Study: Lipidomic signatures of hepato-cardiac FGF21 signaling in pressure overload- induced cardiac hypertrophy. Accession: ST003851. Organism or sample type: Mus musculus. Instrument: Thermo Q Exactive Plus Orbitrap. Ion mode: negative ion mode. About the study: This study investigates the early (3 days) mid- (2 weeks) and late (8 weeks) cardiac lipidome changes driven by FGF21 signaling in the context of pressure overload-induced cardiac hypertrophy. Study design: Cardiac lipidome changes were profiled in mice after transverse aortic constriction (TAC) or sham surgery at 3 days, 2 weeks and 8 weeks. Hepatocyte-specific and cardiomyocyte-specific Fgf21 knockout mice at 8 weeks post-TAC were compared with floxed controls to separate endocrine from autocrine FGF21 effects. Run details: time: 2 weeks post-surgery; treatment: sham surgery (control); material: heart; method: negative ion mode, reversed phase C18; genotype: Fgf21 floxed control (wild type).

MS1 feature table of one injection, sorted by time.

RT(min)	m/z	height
10.23	579.065	6.4e4
10.24	643.041	7.7e4
10.24	555.029	7.1e4
10.24	157.900	6.5e4
10.26	161.912	8.2e4
10.26	641.045	8.1e4
10.26	601.517	7.6e4
10.26	393.020	7.1e4
10.26	541.051	6.5e4
10.27	892.482	2.9e5
10.27	699.507	1.2e5
10.27	463.023	7.6e4
10.27	669.039	6.5e4
10.28	212.997	1.0e5
10.28	245.004	8.7e4
10.28	515.015	7.5e4
10.29	1064.400	1.1e5
10.29	905.441	1.0e5
10.29	940.488	9.4e4
10.29	287.013	6.9e4
10.29	1063.400	6.5e4
10.29	435.008	6.5e4
10.30	698.504	2.4e5
10.30	219.004	6.7e4
10.32	230.988	7.7e4
10.33	941.485	3.2e5
10.33	353.005	6.5e4
10.35	348.994	7.2e4
10.37	841.617	1.0e5
10.37	182.986	6.5e4
10.38	174.955	3.5e5
10.38	215.845	2.5e5
10.38	198.864	2.0e5
10.38	212.997	9.1e4
10.38	187.106	8.9e4
10.38	770.572	7.9e4
10.38	276.992	7.8e4
10.38	249.016	6.8e4
10.39	245.004	7.9e4
10.39	243.953	6.5e4
